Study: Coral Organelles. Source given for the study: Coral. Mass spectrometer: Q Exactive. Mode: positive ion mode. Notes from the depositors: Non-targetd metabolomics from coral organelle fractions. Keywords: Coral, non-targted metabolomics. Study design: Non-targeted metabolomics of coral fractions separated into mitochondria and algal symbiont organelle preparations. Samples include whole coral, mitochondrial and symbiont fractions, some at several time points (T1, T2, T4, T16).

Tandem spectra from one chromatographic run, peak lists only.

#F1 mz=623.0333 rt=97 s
289.9428: 6; 331.9529: 12; 351.9575: 9; 393.9685: 23; 413.9753: 14; 415.9711: 14; 455.9840: 21; 457.9820: 6
475.9911: 21; 477.9880: 39; 540.0044: 96; 541.0064: 12; 558.0146: 34; 623.0312: 100

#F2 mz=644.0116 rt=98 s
274.9347: 7; 393.9727: 9; 455.9841: 6; 458.9794: 6; 517.9967: 6; 540.0103: 10; 582.0193: 11; 583.0266: 7
597.9515: 6; 602.0226: 100; 603.0290: 24; 604.0258: 7; 617.9760: 6; 644.0085: 48

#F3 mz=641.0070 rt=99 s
105.0038: 4; 191.9524: 4; 476.0197: 4; 517.9931: 5; 542.0068: 4; 582.0260: 8; 602.0233: 100; 603.0309: 17
633.5044: 4; 637.9508: 4; 641.0001: 11

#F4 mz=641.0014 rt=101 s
187.9947: 6; 312.0033: 6; 353.1339: 6; 373.9611: 9; 412.9668: 7; 416.4801: 7; 444.4092: 6; 538.0073: 7
587.2067: 6; 602.0154: 100; 603.0328: 12; 604.0480: 8

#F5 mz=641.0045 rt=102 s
456.0087: 6; 482.9800: 4; 518.0035: 4; 540.0114: 5; 541.0162: 6; 562.0037: 7; 582.0233: 14; 602.0255: 100
603.0219: 15; 619.9593: 4; 638.0004: 5; 641.0119: 19

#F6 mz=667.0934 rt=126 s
290.9452: 4; 311.9889: 5; 420.1251: 4; 420.9919: 5; 477.9440: 4; 489.7088: 5; 540.0060: 14; 558.0267: 5
602.0697: 7; 603.0178: 4; 621.8777: 6; 622.0272: 100; 623.0400: 16; 624.0507: 7

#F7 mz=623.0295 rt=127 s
287.9447: 5; 289.9413: 8; 331.9496: 12; 351.9573: 9; 393.9681: 21; 413.9754: 16; 415.9679: 12; 455.9830: 21
475.9929: 22; 477.9872: 41; 540.0071: 100; 541.0067: 11; 558.0163: 33; 623.0338: 94

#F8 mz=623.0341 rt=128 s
289.9430: 6; 331.9530: 12; 351.9590: 8; 353.9529: 5; 393.9690: 21; 413.9755: 16; 415.9717: 16; 455.9851: 18
475.9919: 21; 477.9880: 37; 540.0053: 100; 541.0043: 10; 558.0155: 33; 623.0320: 95

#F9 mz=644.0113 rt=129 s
169.0031: 12; 318.0049: 8; 336.9547: 13; 456.0042: 15; 518.0010: 22; 539.9920: 9; 540.0248: 7; 542.0158: 7
582.0281: 30; 599.9717: 7; 602.0382: 100; 603.0518: 18; 604.0336: 14; 637.9755: 13

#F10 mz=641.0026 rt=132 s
185.9455: 3; 188.0003: 3; 203.9547: 4; 456.0101: 5; 517.9931: 5; 520.0165: 4; 540.0034: 10; 582.0133: 6
602.0245: 100; 603.0293: 12; 604.0306: 3; 622.0225: 9; 631.0090: 5; 641.0050: 12

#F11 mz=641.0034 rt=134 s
268.9200: 4; 386.1495: 4; 395.2990: 5; 432.0523: 4; 518.0009: 6; 532.8909: 4; 538.0176: 5; 539.9788: 4
540.0062: 7; 582.0213: 9; 601.8989: 8; 602.0261: 100; 603.0258: 25; 641.0071: 23

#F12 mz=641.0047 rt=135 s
125.9889: 6; 167.0400: 6; 271.2206: 6; 332.9429: 5; 371.9739: 5; 517.9923: 10; 540.0079: 7; 562.0004: 5
579.9424: 5; 582.0151: 16; 602.0263: 100; 603.0300: 28; 637.9756: 6; 641.0068: 12

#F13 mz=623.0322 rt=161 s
289.9398: 6; 331.9540: 11; 351.9597: 8; 393.9689: 23; 413.9766: 15; 415.9711: 14; 455.9842: 17; 457.9818: 7
475.9917: 20; 477.9874: 37; 540.0036: 100; 541.0083: 13; 558.0146: 33; 623.0267: 92

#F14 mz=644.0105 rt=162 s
288.9260: 7; 393.9668: 7; 455.9644: 8; 518.0102: 14; 519.0026: 8; 519.9993: 7; 540.0123: 7; 556.7874: 8
602.0259: 100; 603.0284: 20; 637.9731: 10; 639.9623: 12; 640.9665: 7; 644.0079: 67

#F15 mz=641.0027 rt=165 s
123.9969: 8; 189.9612: 8; 268.8484: 7; 311.0160: 7; 340.1033: 7; 455.9863: 7; 517.9993: 6; 540.0113: 11
562.0274: 8; 581.9794: 6; 582.0156: 9; 602.0229: 100; 603.0233: 14; 641.0026: 10

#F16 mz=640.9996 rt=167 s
305.0019: 5; 307.9526: 4; 326.9566: 5; 375.0081: 5; 433.4787: 6; 453.9967: 4; 487.1501: 4; 540.0101: 5
562.0018: 7; 581.9368: 5; 582.0139: 14; 602.0226: 100; 603.0233: 21; 619.9673: 5

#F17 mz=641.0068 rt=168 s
457.9697: 4; 477.9978: 5; 479.9775: 4; 518.0029: 4; 522.1428: 4; 540.0103: 11; 540.9875: 4; 562.0172: 7
577.2252: 4; 582.0278: 7; 602.0204: 100; 603.0385: 9; 619.9545: 7; 640.9989: 5

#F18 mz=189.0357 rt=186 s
115.0031: 3; 133.0128: 18; 135.0157: 4; 149.0397: 10; 150.0468: 3; 151.0227: 20; 167.0521: 15; 169.0008: 4
169.0329: 100; 170.0364: 8; 171.0490: 5

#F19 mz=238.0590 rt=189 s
98.9752: 16; 116.9852: 10; 117.0550: 6; 118.0600: 4; 134.9986: 6; 158.9952: 3; 159.0650: 100; 160.0696: 15
161.0715: 3; 175.0453: 4; 181.0466: 6; 191.0262: 3; 222.0677: 2; 233.0268: 3

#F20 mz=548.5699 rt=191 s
105.0733: 4; 124.0773: 5; 154.9396: 4; 156.1025: 4; 159.0647: 100; 160.0704: 8; 176.0174: 4; 275.0381: 6
289.9824: 4; 290.6985: 4; 310.7025: 4; 317.0542: 10; 335.0715: 5; 353.1472: 4

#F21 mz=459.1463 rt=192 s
116.9880: 3; 138.0921: 3; 159.0660: 15; 181.0452: 28; 182.0525: 2; 241.0670: 100; 242.0683: 12; 243.0673: 3
393.9618: 2; 395.9690: 2

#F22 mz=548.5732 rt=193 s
105.0695: 4; 159.0435: 7; 159.0647: 100; 160.0690: 8; 195.1068: 8; 222.1556: 7; 233.0325: 6; 263.1399: 5
273.1593: 5; 295.0432: 5; 317.0364: 7; 485.1089: 6; 543.3569: 10; 545.3285: 4

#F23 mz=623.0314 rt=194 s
289.9460: 7; 331.9561: 12; 351.9645: 9; 393.9734: 21; 413.9809: 17; 415.9750: 14; 455.9901: 18; 457.9881: 7
476.0004: 25; 477.9937: 38; 540.0124: 100; 541.0151: 11; 558.0225: 35; 623.0391: 95

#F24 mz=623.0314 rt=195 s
289.9428: 7; 331.9510: 11; 351.9624: 9; 393.9725: 22; 413.9801: 14; 415.9723: 11; 455.9893: 20; 457.9823: 6
475.9974: 21; 477.9914: 40; 540.0089: 100; 541.0083: 11; 558.0204: 35; 623.0358: 88

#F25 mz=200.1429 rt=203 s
143.0768: 6; 157.0888: 14; 158.0934: 3; 170.0973: 81; 171.1041: 42; 172.1089: 9; 175.0610: 6; 184.1098: 2
185.1196: 2; 200.1423: 100

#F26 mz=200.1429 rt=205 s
105.0727: 2; 119.0700: 2; 143.0708: 5; 157.0882: 16; 158.0608: 5; 158.0965: 3; 170.0954: 86; 171.0689: 3
171.1007: 35; 172.1072: 8; 175.0581: 10; 184.1135: 6; 185.1247: 2; 200.1422: 100

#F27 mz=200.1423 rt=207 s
99.0766: 5; 105.0679: 4; 107.0795: 4; 143.0686: 5; 144.0728: 5; 155.9788: 4; 158.0972: 7; 170.0944: 85
171.1028: 48; 172.0989: 12; 174.9657: 6; 175.0651: 12; 198.1366: 4; 200.1422: 100

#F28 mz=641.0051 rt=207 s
112.0770: 11; 128.0732: 12; 154.0872: 10; 156.1061: 21; 176.1165: 9; 200.1341: 9; 525.6011: 9; 577.3829: 8
582.0201: 9; 601.8946: 8; 602.0183: 100; 603.0308: 14; 627.0412: 9; 639.0552: 9

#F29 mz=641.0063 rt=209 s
156.1024: 14; 187.1291: 7; 241.0660: 9; 303.7159: 7; 338.2423: 8; 455.2764: 7; 521.9940: 7; 540.0427: 8
541.9993: 6; 602.0306: 100; 603.0147: 12; 617.0958: 7; 632.6705: 8; 640.9996: 9

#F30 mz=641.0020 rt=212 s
128.0742: 8; 138.0890: 7; 154.0883: 6; 156.1030: 9; 164.1080: 6; 202.1243: 9; 330.9933: 6; 367.7522: 7
427.9106: 8; 518.0161: 8; 601.9491: 12; 602.0149: 100; 603.0222: 10; 617.9752: 6

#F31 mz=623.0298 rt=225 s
289.9435: 7; 331.9537: 13; 351.9592: 9; 393.9695: 19; 413.9784: 15; 415.9735: 12; 455.9842: 18; 457.9802: 8
475.9927: 22; 477.9855: 36; 540.0040: 96; 541.0073: 12; 558.0132: 32; 623.0283: 100

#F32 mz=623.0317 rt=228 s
289.9432: 8; 331.9533: 12; 351.9578: 9; 393.9698: 23; 413.9756: 14; 415.9715: 15; 455.9855: 21; 457.9798: 6
475.9926: 24; 477.9881: 43; 540.0043: 100; 541.0068: 11; 558.0165: 33; 623.0313: 88

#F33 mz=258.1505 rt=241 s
115.0761: 5; 157.0872: 4; 176.9593: 5; 177.9941: 4; 180.0931: 6; 184.0719: 4; 184.0875: 6; 190.0973: 5
212.8513: 5; 215.0907: 100; 216.0999: 30; 216.9391: 4; 218.0692: 4; 226.1176: 4

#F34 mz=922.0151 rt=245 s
136.0730: 7; 190.1044: 5; 195.1151: 6; 295.7064: 5; 307.1847: 4; 746.8101: 5; 818.1874: 5; 858.9641: 6
887.4840: 6; 915.7216: 4; 919.5552: 5; 919.8510: 5; 920.0439: 5; 922.0062: 100

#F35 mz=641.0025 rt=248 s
159.0738: 10; 227.0956: 8; 422.8672: 10; 465.4574: 11; 520.0378: 9; 521.7792: 9; 539.8603: 8; 540.0430: 8
562.0274: 11; 582.0251: 17; 602.0248: 100; 603.0298: 16; 637.1393: 9; 640.9952: 13

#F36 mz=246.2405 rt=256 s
102.0958: 6; 106.0853: 7; 122.0658: 4; 151.0754: 4; 154.0755: 4; 162.1277: 4; 165.1140: 4; 168.9910: 4
199.1715: 4; 202.2174: 10; 208.1658: 4; 228.2400: 14; 229.2324: 11; 246.2422: 100

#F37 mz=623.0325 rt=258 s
289.9449: 7; 331.9578: 12; 351.9625: 9; 393.9730: 23; 413.9824: 14; 415.9755: 16; 455.9923: 18; 457.9896: 6
475.9989: 23; 477.9943: 33; 540.0123: 100; 541.0141: 13; 558.0225: 31; 623.0397: 84

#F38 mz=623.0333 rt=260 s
289.9456: 9; 331.9553: 12; 351.9608: 10; 393.9734: 26; 413.9824: 17; 415.9778: 17; 455.9942: 21; 457.9872: 8
475.9977: 23; 477.9949: 42; 540.0151: 100; 541.0203: 13; 558.0291: 36; 623.0424: 92

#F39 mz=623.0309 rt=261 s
289.9418: 9; 331.9514: 12; 351.9566: 8; 393.9684: 25; 413.9759: 16; 415.9713: 13; 455.9862: 20; 457.9812: 7
475.9927: 21; 477.9883: 40; 540.0057: 100; 541.0088: 14; 558.0170: 36; 623.0322: 85

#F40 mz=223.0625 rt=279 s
116.0040: 13; 151.0262: 28; 155.9819: 15; 162.0188: 13; 169.0348: 31; 180.1060: 14; 190.9998: 74; 192.0002: 22
207.0354: 99; 207.1090: 23; 208.0345: 35; 209.0126: 100; 209.0396: 24; 211.0212: 17

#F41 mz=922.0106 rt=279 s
160.0463: 3; 217.0221: 3; 303.1370: 3; 325.1159: 3; 465.7684: 3; 534.4980: 3; 571.3499: 3; 622.0259: 4
744.4621: 3; 790.0207: 4; 827.6330: 4; 848.8776: 3; 897.1378: 4; 922.0124: 100

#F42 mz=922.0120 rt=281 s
124.0792: 8; 149.0195: 7; 301.0758: 11; 303.0820: 79; 304.0892: 13; 325.0691: 10; 341.0322: 4; 359.0490: 7
457.0336: 9; 541.1548: 4; 563.1182: 9; 621.1312: 13; 916.5922: 4; 922.0138: 100

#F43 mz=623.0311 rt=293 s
287.9466: 7; 289.9423: 9; 331.9520: 11; 351.9604: 10; 393.9692: 23; 413.9740: 14; 415.9719: 15; 455.9880: 20
475.9915: 24; 477.9896: 38; 540.0052: 100; 541.0067: 11; 558.0173: 31; 623.0309: 87

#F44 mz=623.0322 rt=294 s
331.9490: 12; 351.9556: 8; 393.9648: 26; 413.9750: 16; 415.9667: 15; 455.9890: 19; 457.9778: 7; 475.9949: 21
477.9893: 36; 540.0055: 100; 540.9989: 10; 541.0132: 10; 558.0165: 36; 623.0284: 86

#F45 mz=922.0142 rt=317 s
109.0979: 7; 141.0920: 4; 149.0515: 6; 242.1948: 5; 264.8341: 4; 265.1497: 4; 289.0811: 4; 451.1838: 6
604.8703: 4; 613.0356: 4; 677.9628: 6; 790.9990: 5; 902.4948: 5; 922.0112: 100

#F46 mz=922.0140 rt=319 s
101.9939: 4; 202.0779: 4; 295.0352: 5; 476.9300: 5; 601.0165: 5; 603.1250: 5; 790.9996: 4; 891.3438: 6
922.0214: 100

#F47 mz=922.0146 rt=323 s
190.9471: 72; 213.9683: 25; 305.1077: 17; 311.1174: 32; 341.0733: 15; 341.1179: 100; 342.1310: 22; 343.1141: 24
359.1359: 45; 509.3136: 26; 510.2949: 16; 593.2327: 23; 677.9984: 25; 789.9804: 35

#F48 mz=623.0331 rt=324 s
289.9409: 9; 290.9253: 6; 331.9518: 15; 351.9568: 10; 393.9673: 26; 413.9739: 15; 415.9684: 14; 455.9846: 21
457.9792: 6; 475.9900: 24; 477.9850: 39; 540.0007: 100; 541.0018: 13; 558.0108: 35

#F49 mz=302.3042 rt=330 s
102.0891: 76; 106.0881: 65; 116.0714: 36; 125.0993: 37; 167.9506: 31; 189.0379: 33; 193.0876: 39; 223.0135: 35
241.0610: 42; 255.1854: 40; 282.0503: 44; 282.2571: 38; 284.2571: 33; 284.2868: 100

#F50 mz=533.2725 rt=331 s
217.1257: 81; 249.1753: 79; 268.8957: 87; 285.1294: 82; 287.1410: 100; 307.1641: 85; 313.3555: 81; 366.9995: 81
383.2122: 88; 389.1658: 93; 454.1531: 79; 487.1564: 81

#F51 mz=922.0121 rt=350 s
187.1425: 58; 219.0798: 59; 250.8076: 55; 301.1498: 100; 413.8337: 64; 546.9473: 59; 555.0649: 75; 612.6473: 63
664.7966: 65

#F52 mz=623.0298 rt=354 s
289.9427: 6; 331.9534: 14; 351.9594: 10; 393.9694: 25; 413.9753: 17; 415.9721: 13; 455.9868: 21; 457.9812: 7
475.9922: 19; 477.9890: 40; 540.0054: 100; 541.0032: 11; 558.0162: 30; 623.0295: 88

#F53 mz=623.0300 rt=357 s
289.9453: 7; 331.9556: 12; 351.9627: 9; 393.9740: 26; 413.9792: 18; 415.9755: 15; 455.9922: 20; 457.9863: 8
475.9974: 23; 477.9915: 35; 540.0095: 100; 541.0138: 13; 558.0207: 35; 623.0341: 89

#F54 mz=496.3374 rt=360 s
104.1075: 16; 109.1023: 3; 125.0003: 4; 137.1379: 2; 163.0225: 3; 184.0714: 100; 185.0766: 12; 186.0780: 2
201.1638: 3; 258.1137: 3; 313.2808: 3; 382.1269: 3; 407.1754: 3; 496.3311: 4

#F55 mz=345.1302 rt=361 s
121.0276: 5; 149.0217: 100; 150.0276: 9; 154.9769: 2; 160.0728: 2; 167.0280: 3; 245.0780: 11; 247.0283: 3
251.0945: 2; 303.0831: 78; 304.0825: 10; 305.0552: 3; 305.0896: 2; 345.1281: 23

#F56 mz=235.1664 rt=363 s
95.0484: 7; 105.0601: 5; 109.0999: 7; 134.0042: 9; 139.0847: 5; 149.0854: 8; 164.9813: 6; 174.0107: 6
178.1523: 8; 179.1049: 100; 180.1093: 23; 219.1360: 11; 235.1703: 98

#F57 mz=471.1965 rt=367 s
113.9620: 8; 131.9779: 6; 151.1064: 3; 154.9335: 3; 181.0511: 3; 211.9315: 3; 230.8741: 3; 231.9948: 3
287.1640: 15; 305.1745: 3; 329.1870: 3; 368.1201: 3; 369.1569: 4; 471.1979: 100

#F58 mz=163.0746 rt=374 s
105.0335: 100; 106.0346: 4; 143.0803: 4; 146.0706: 12; 163.0733: 11

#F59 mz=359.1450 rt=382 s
149.0231: 19; 150.0290: 1; 151.0249: 1; 155.0671: 1; 171.0037: 1; 245.0753: 1; 247.0227: 2; 254.0764: 1
297.0605: 1; 299.0685: 1; 303.0832: 23; 304.0825: 3; 337.0630: 1; 359.1452: 100

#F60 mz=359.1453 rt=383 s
105.0354: 2; 135.0770: 1; 149.0227: 14; 151.0290: 2; 245.0731: 4; 275.1550: 16; 293.1359: 2; 293.1617: 2
297.0716: 2; 301.1390: 12; 303.0842: 26; 303.1436: 2; 304.0857: 2; 359.1462: 100

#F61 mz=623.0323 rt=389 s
289.9443: 9; 331.9530: 10; 351.9598: 11; 393.9707: 25; 413.9760: 15; 415.9711: 15; 455.9853: 19; 457.9839: 7
475.9933: 21; 477.9878: 39; 540.0050: 100; 541.0109: 11; 558.0139: 29; 623.0331: 88

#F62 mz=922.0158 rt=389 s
194.1186: 5; 209.2021: 4; 301.1393: 80; 302.1360: 10; 324.1713: 5; 359.1432: 4; 383.0294: 6; 383.1768: 4
421.1536: 5; 580.3411: 4; 602.3654: 4; 677.9666: 5; 705.3299: 5; 922.0121: 100

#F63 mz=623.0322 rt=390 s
269.9370: 5; 289.9436: 8; 331.9548: 10; 351.9589: 11; 393.9739: 22; 413.9770: 14; 415.9720: 13; 455.9883: 18
475.9957: 27; 477.9891: 36; 540.0077: 100; 541.0107: 12; 558.0170: 32; 623.0336: 81

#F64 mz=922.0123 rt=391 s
184.0738: 12; 209.0739: 6; 239.0114: 5; 249.1440: 5; 259.0207: 6; 301.1379: 96; 302.1468: 12; 303.1408: 5
336.1176: 6; 644.0231: 7; 922.0038: 100

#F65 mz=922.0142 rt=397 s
186.0725: 5; 223.1181: 5; 255.0690: 6; 301.1413: 32; 302.1384: 8; 373.1642: 5; 457.0572: 5; 476.0569: 5
602.2129: 6; 663.3906: 5; 789.9902: 6; 792.0355: 5; 857.7839: 5; 922.0104: 100

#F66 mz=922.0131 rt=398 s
184.0725: 5; 301.1396: 14; 302.1371: 4; 303.1635: 5; 319.1488: 4; 526.0470: 4; 557.6283: 4; 590.1486: 5
643.9968: 4; 675.0490: 4; 773.4594: 4; 922.0117: 100

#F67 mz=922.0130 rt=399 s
109.0710: 4; 265.9238: 4; 301.1439: 26; 321.0702: 7; 451.2994: 5; 477.9375: 4; 541.2123: 5; 563.3356: 5
677.9100: 5; 677.9994: 7; 789.9880: 7; 922.0172: 100

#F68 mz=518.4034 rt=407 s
104.1085: 91; 105.1094: 11; 132.1011: 26; 204.0615: 6; 209.0800: 7; 252.1300: 4; 300.9633: 4; 311.2598: 5
334.2017: 4; 342.3171: 4; 489.4906: 4; 518.4020: 100

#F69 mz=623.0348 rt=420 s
269.9351: 6; 289.9393: 8; 331.9522: 10; 351.9595: 11; 393.9676: 22; 413.9745: 13; 415.9687: 15; 455.9850: 19
475.9904: 19; 477.9860: 39; 540.0034: 100; 541.0040: 11; 558.0113: 32; 623.0289: 91

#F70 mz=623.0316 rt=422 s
289.9443: 8; 331.9530: 11; 351.9591: 10; 393.9724: 20; 413.9751: 15; 415.9692: 13; 455.9874: 17; 457.9835: 6
475.9956: 21; 477.9890: 44; 540.0050: 100; 541.0083: 13; 558.0173: 39; 623.0326: 94

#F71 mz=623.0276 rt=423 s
331.9494: 12; 351.9548: 12; 353.9540: 9; 393.9681: 20; 413.9724: 14; 415.9641: 17; 455.9773: 21; 457.9825: 7
475.9844: 27; 477.9828: 47; 539.9987: 100; 541.0052: 14; 558.0128: 36; 623.0226: 98

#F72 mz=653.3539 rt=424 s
107.0903: 28; 207.1246: 26; 273.1418: 32; 501.2676: 29; 531.3401: 31; 549.3218: 26; 561.2807: 44; 562.2687: 25
575.3099: 54; 576.3244: 58; 593.3262: 100; 594.3299: 24; 635.3398: 78; 636.3441: 30

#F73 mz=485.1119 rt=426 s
104.9677: 4; 131.0852: 4; 134.0959: 4; 186.9849: 4; 193.0322: 4; 210.0105: 4; 226.0480: 6; 227.0373: 6
230.8511: 4; 230.9989: 4; 339.1466: 4; 386.7997: 4; 422.3287: 5; 485.1089: 100

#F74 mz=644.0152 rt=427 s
104.1044: 100; 106.1170: 7; 108.0645: 6; 118.0832: 7; 131.1026: 8; 132.0572: 7; 132.0961: 36; 133.1111: 10
183.1302: 8; 184.0768: 6; 242.1584: 7; 355.3035: 8; 365.1046: 6; 519.2747: 10

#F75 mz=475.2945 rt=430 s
101.0615: 5; 107.0836: 4; 147.1275: 4; 250.9915: 4; 251.0474: 100; 252.0476: 18; 303.1304: 4; 307.1066: 73
308.1067: 24; 312.7239: 4; 363.1688: 35; 364.1862: 16; 414.0339: 4; 420.2267: 4

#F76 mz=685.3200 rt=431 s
97.0661: 2; 140.0724: 2; 147.9907: 3; 162.0540: 3; 164.9263: 3; 223.0334: 3; 258.9876: 2; 318.9394: 3
332.2023: 3; 353.2604: 5; 366.0145: 2; 531.3338: 4; 654.3610: 2; 685.3211: 100

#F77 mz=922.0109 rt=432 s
206.9140: 6; 211.0606: 6; 295.1081: 7; 301.1354: 24; 304.0284: 5; 343.2227: 10; 447.2277: 6; 564.8419: 6
574.9971: 6; 585.2337: 8; 653.3832: 7; 699.3740: 7; 922.0049: 100

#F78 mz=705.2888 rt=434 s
164.9328: 1; 178.1044: 1; 184.0720: 3; 237.2282: 1; 251.1733: 2; 403.2042: 1; 435.1990: 1; 557.2649: 1
558.2897: 3; 705.2902: 100

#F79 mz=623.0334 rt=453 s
289.9427: 7; 331.9549: 11; 351.9609: 8; 393.9720: 22; 413.9742: 18; 415.9750: 14; 455.9869: 24; 457.9866: 9
475.9946: 27; 477.9903: 43; 540.0067: 100; 541.0104: 9; 558.0186: 37; 623.0336: 72

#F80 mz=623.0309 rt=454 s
289.9489: 10; 331.9593: 15; 351.9611: 13; 353.9580: 6; 393.9753: 25; 413.9820: 20; 415.9774: 14; 455.9971: 27
475.9962: 25; 477.9957: 48; 478.9914: 7; 540.0157: 100; 541.0222: 9; 558.0255: 34

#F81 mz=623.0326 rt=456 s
289.9399: 6; 331.9539: 16; 351.9596: 8; 393.9698: 21; 413.9778: 13; 415.9714: 16; 455.9869: 21; 457.9828: 6
475.9921: 21; 477.9883: 44; 540.0058: 100; 541.0095: 11; 558.0154: 31; 623.0338: 85

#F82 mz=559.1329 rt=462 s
184.8814: 7; 223.0561: 10; 225.0436: 12; 270.8693: 5; 285.0162: 8; 286.9938: 8; 287.0228: 5; 299.0627: 17
300.0633: 5; 301.0798: 9; 356.0878: 6; 357.0714: 13; 359.0701: 7; 559.1406: 100

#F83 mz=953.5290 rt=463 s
135.1234: 5; 226.1178: 5; 243.0815: 5; 269.1143: 6; 308.1993: 6; 333.2297: 7; 347.0924: 6; 425.2156: 5
677.3001: 16; 678.3151: 5; 679.3367: 16; 680.3257: 9; 791.4827: 5; 953.5300: 100

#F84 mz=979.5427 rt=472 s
331.2229: 1; 347.0966: 1; 359.2588: 1; 405.1391: 1; 515.2572: 1; 543.2974: 1; 677.3190: 9; 678.3203: 4
679.3209: 1; 705.3477: 8; 706.3503: 3; 817.4883: 2; 818.4937: 1; 979.5443: 100

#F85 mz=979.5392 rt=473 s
331.2172: 2; 332.2171: 1; 347.0940: 2; 405.1350: 3; 515.2623: 2; 677.3065: 16; 678.3131: 4; 679.3174: 1
705.3371: 10; 706.3524: 5; 707.3372: 1; 817.4753: 4; 818.4951: 2; 979.5349: 100

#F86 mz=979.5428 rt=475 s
160.1196: 4; 173.1244: 4; 284.8113: 5; 353.2007: 4; 354.1553: 4; 365.0942: 4; 515.2715: 6; 677.3076: 18
678.3110: 10; 679.3336: 5; 705.3319: 19; 706.3503: 9; 817.4606: 4; 979.5355: 100

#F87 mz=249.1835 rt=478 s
103.0581: 3; 105.0697: 3; 115.0557: 3; 117.0695: 6; 124.0860: 25; 133.0652: 37; 141.9934: 3; 143.0859: 5
147.0745: 3; 149.0880: 3; 161.0949: 100; 162.0966: 6; 165.1161: 3; 221.8608: 4

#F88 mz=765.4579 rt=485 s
147.1227: 5; 155.0717: 6; 184.0697: 18; 205.1908: 5; 207.9567: 5; 217.0508: 5; 233.1312: 5; 307.2198: 11
331.2223: 7; 491.2577: 16; 492.2532: 10; 515.2578: 32; 516.2568: 10; 765.4529: 100

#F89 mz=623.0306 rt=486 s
289.9443: 7; 331.9558: 11; 351.9603: 11; 393.9716: 28; 413.9768: 15; 415.9741: 14; 455.9877: 24; 457.9833: 7
475.9953: 21; 477.9906: 41; 540.0064: 100; 541.0090: 11; 558.0172: 34; 623.0343: 95

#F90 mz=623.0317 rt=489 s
331.9499: 14; 351.9557: 7; 393.9695: 21; 413.9752: 15; 415.9683: 13; 455.9856: 22; 457.9825: 6; 475.9925: 21
477.9867: 36; 478.9833: 6; 540.0043: 100; 541.0074: 11; 558.0168: 35; 623.0312: 89

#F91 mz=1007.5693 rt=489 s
127.0401: 3; 149.0992: 3; 158.0794: 3; 171.1221: 3; 173.1348: 3; 190.8965: 2; 240.8862: 3; 359.2577: 5
360.2629: 2; 445.3796: 3; 642.8732: 2; 705.3465: 20; 706.3456: 9; 1007.5692: 100
